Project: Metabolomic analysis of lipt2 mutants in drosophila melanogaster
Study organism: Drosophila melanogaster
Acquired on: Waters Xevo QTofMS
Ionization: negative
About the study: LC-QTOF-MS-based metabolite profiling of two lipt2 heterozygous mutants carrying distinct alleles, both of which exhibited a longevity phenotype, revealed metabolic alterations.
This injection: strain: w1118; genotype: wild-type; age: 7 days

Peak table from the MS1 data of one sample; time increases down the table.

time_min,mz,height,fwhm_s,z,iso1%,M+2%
13.99,300.182,1.4e2,4,-,-,-
14.04,182.989,3.5e1,29,-,-,-
14.07,511.099,2.8e1,7,-,-,-
14.07,501.067,2.8e1,6,-,-,-
14.10,213.150,3.2e2,4,1,13,-
14.10,501.076,2.3e1,6,-,-,-
14.10,344.226,1.9e1,6,-,-,-
14.11,329.236,6.7e1,4,-,-,-
14.13,157.124,2.5e2,4,-,-,-
14.14,326.201,9.0e1,5,-,-,-
14.16,119.036,5.1e1,14,-,-,-
14.16,230.179,2.9e1,5,-,-,-
14.17,473.220,5.5e2,4,1,29,6
14.17,459.203,2.3e2,4,-,-,-
14.17,324.183,2.2e1,3,-,-,-
14.18,277.146,1.4e2,4,-,-,-
14.18,89.025,2.2e1,9,-,-,-
14.21,420.292,3.6e1,3,-,-,-
14.22,282.210,7.5e1,2,-,-,-
14.23,215.168,5.5e1,4,-,-,-
14.24,679.420,6.5e1,3,-,-,-
14.25,328.212,7.1e3,3,1,22,-
14.25,657.435,9.4e2,3,-,-,-
14.25,428.142,1.3e2,3,1,33,-
14.25,462.962,1.2e2,3,-,-,-
14.27,314.199,5.9e2,3,-,-,-
14.27,311.226,2.1e1,5,-,-,-
14.27,364.189,2.1e1,4,-,-,-
14.28,336.233,1.7e2,4,-,-,-
14.28,313.236,6.5e1,4,-,-,-
14.28,172.139,2.8e1,5,-,-,-
14.29,171.140,2.2e2,6,1,13,-
14.29,249.151,1.5e2,3,-,-,-
14.29,387.283,3.1e1,5,-,-,-
14.30,361.204,1.9e2,4,-,-,-
14.30,313.079,1.1e2,4,-,-,-
14.30,383.295,2.0e1,10,-,-,-
14.31,335.210,8.1e1,3,-,-,-
14.31,683.446,1.6e1,4,-,-,-
14.34,354.229,2.4e3,4,1,23,-
14.34,354.563,6.3e1,3,-,-,-
14.34,343.238,3.8e1,4,-,-,-
14.35,340.214,2.8e2,4,-,-,-
14.35,119.037,4.6e1,15,-,-,-
14.36,142.019,2.6e1,11,-,-,-
14.36,128.953,2.4e1,10,-,-,-
14.37,362.247,2.2e2,3,-,-,-
14.37,89.027,2.2e1,7,-,-,-
14.38,380.246,1.1e2,3,1,24,-
14.38,185.156,4.2e1,8,-,-,-
14.38,316.265,2.7e1,3,-,-,-
14.41,265.148,1.6e2,3,-,-,-
14.42,356.244,4.6e3,4,-,-,-
14.42,357.252,1.2e3,6,1,16,-
14.42,713.496,6.2e2,2,1,45,-
14.42,456.169,3.0e2,3,1,43,10
14.43,699.482,4.3e2,2,-,-,-
14.43,295.229,9.7e1,5,1,16,-
14.44,342.229,2.6e3,3,1,21,4
14.44,442.155,9.0e1,4,-,-,-
14.45,297.244,1.1e3,4,-,-,-
14.45,333.221,7.9e1,5,-,-,-
14.45,593.269,7.0e1,4,-,-,-
14.46,382.259,1.4e3,3,1,26,-
14.46,309.175,7.0e1,4,-,-,-
14.46,250.147,6.0e1,4,-,-,-
14.48,368.243,1.8e2,4,-,-,-
14.48,569.271,1.3e2,4,-,-,-
14.48,370.260,8.1e1,4,-,-,-
14.48,102.934,1.9e1,7,-,-,-
14.49,132.949,1.7e1,5,-,-,-
14.50,408.273,4.3e3,4,-,-,-
14.50,199.168,3.3e3,3,-,-,-
14.50,200.175,5.4e2,3,-,-,-
14.50,205.160,3.9e2,3,1,16,-
14.50,410.284,2.3e2,3,-,-,-
14.50,397.224,8.4e1,2,-,-,-
14.50,201.175,6.5e1,4,-,-,-
14.50,267.159,4.5e1,4,-,-,-
14.50,245.176,3.6e1,4,-,-,-
14.50,328.212,2.4e1,4,-,-,-
14.51,508.199,4.9e2,3,1,35,-
14.51,818.556,2.0e2,2,-,-,-
14.51,476.264,4.5e1,3,-,-,-
14.51,291.195,2.2e1,4,-,-,-
14.52,595.289,2.7e2,3,1,33,-
14.52,128.011,1.7e1,9,-,-,-
14.53,325.186,1.4e2,3,-,-,-
14.53,119.035,4.7e1,37,-,-,-
14.53,230.867,4.1e1,10,-,-,-
14.55,384.274,1.7e3,3,1,24,-
14.55,473.348,3.8e2,2,1,30,-
14.55,459.334,3.4e2,3,-,-,-
14.55,451.300,1.7e2,3,-,-,-
14.55,545.279,8.6e1,3,-,-,-
14.55,182.990,3.7e1,8,-,-,-
14.55,326.185,3.2e1,3,-,-,-
14.55,248.975,2.8e1,11,-,-,-
14.56,225.185,4.1e2,3,1,13,-
14.57,213.186,6.4e1,8,-,-,-
14.57,255.236,2.6e1,6,-,-,-
14.58,410.290,2.0e3,3,1,26,5
14.58,339.197,7.0e1,4,-,-,-
14.58,305.219,6.1e1,5,-,-,-
14.58,455.267,2.0e1,3,-,-,-
14.60,597.302,1.5e2,4,-,-,-
14.60,450.260,1.3e2,4,-,-,-
14.60,459.328,2.5e1,2,-,-,-
14.62,522.287,4.4e1,5,-,-,-
14.62,142.020,2.2e1,9,-,-,-
14.63,239.204,3.1e1,4,-,-,-
14.64,227.201,1.6e3,4,1,16,-
14.64,241.221,4.4e1,4,-,-,-
14.64,295.196,2.9e1,4,-,-,-
14.65,476.277,2.4e2,4,-,-,-
14.65,278.220,7.4e1,3,-,-,-
14.65,102.937,2.6e1,6,-,-,-
14.66,412.305,2.2e2,4,-,-,-
14.67,253.217,1.3e3,3,1,18,-
14.69,307.228,4.2e2,3,-,-,-
14.69,102.932,1.9e1,8,-,-,-
14.70,241.218,2.1e2,4,-,-,-
14.70,256.234,2.4e1,4,-,-,-
14.71,279.232,5.1e3,4,1,22,-
14.71,452.279,5.5e2,4,1,25,-
14.71,279.526,4.3e2,3,-,-,-
14.71,347.221,9.4e1,3,-,-,-
14.71,560.473,8.0e1,2,-,-,-
14.71,89.025,3.0e1,18,-,-,-
14.71,281.452,2.0e1,4,-,-,-
14.71,540.335,1.8e1,4,-,-,-
14.72,248.977,3.6e1,9,-,-,-
14.73,478.292,2.4e2,4,1,27,-
14.73,611.335,2.9e1,6,-,-,-
14.76,256.239,1.0e3,6,-,-,-
14.76,511.473,5.9e2,2,1,38,-
14.77,255.232,1.0e4,4,-,-,-
14.77,257.236,2.1e2,6,-,-,-
14.77,323.223,1.3e2,3,-,-,-
14.77,533.454,9.7e1,2,1,36,-
14.77,337.238,8.3e1,3,-,-,-
14.77,102.935,5.8e1,5,-,-,-
14.77,200.861,5.7e1,6,-,-,-
14.77,587.508,4.7e1,3,-,-,-
14.77,355.157,3.8e1,3,-,-,-
14.77,367.244,2.3e1,5,-,-,-
14.77,378.274,1.8e1,11,-,-,-
14.77,161.912,1.7e1,3,-,-,-
14.78,281.248,3.3e3,4,1,21,-
14.78,563.506,1.0e2,4,-,-,-
14.79,349.237,5.0e1,4,-,-,-
14.80,391.285,8.7e1,10,-,-,-
14.80,415.308,4.4e1,5,-,-,-
14.81,269.249,3.7e2,3,-,-,-
14.83,377.271,5.8e1,6,-,-,-
14.84,653.392,1.0e2,3,-,-,-
14.84,639.375,6.9e1,3,-,-,-
14.84,923.506,2.1e1,4,-,-,-
14.86,230.871,7.9e1,8,-,-,-
14.86,365.262,5.2e1,4,-,-,-
14.86,119.037,3.6e1,10,-,-,-
14.86,665.384,2.8e1,4,-,-,-
14.86,607.283,1.9e1,4,-,-,-
14.87,100.934,1.5e3,5,1,13,4
14.87,568.540,3.8e2,3,-,-,-
14.87,329.270,3.0e2,3,-,-,-
14.87,589.523,1.1e2,2,-,-,-
14.87,200.858,9.3e1,4,-,-,-
14.87,128.950,7.9e1,10,-,-,-
14.87,98.940,7.7e1,6,-,-,-
14.87,496.308,2.7e1,7,-,-,-
14.87,231.870,2.4e1,4,-,-,-
14.87,161.911,2.1e1,7,-,-,-
14.87,116.927,1.6e1,2,-,-,-
14.88,283.264,1.1e4,4,1,17,-
14.88,743.597,1.3e2,3,1,71,-
14.88,132.943,5.4e1,11,-,-,-
14.90,873.460,1.1e2,6,1,68,-
14.90,519.346,4.9e1,8,-,-,-
14.90,761.520,2.1e1,7,-,-,-
14.92,801.537,7.4e2,3,1,47,-
14.92,787.520,5.2e2,3,1,48,-
14.92,459.328,4.5e2,5,1,33,-
14.92,741.514,1.3e2,3,-,-,-
14.92,505.332,1.1e2,4,1,41,-
14.92,777.492,7.2e1,3,-,-,-
14.92,497.295,2.0e1,7,-,-,-
14.93,591.280,6.9e1,9,1,50,-
14.93,256.235,4.3e1,8,-,-,-
14.93,227.200,1.8e1,10,-,-,-
14.94,778.469,3.3e2,3,1,62,-
14.95,405.305,2.2e1,8,-,-,-
14.98,855.502,1.4e2,4,-,-,-
14.99,311.296,2.5e2,4,-,-,-
14.99,691.461,3.1e1,3,-,-,-
15.00,803.551,5.2e2,4,1,50,-
15.00,789.537,4.6e2,4,1,55,-
15.00,876.495,1.0e2,4,-,-,-
15.00,767.483,5.7e1,5,-,-,-
15.00,857.517,3.8e1,3,-,-,-
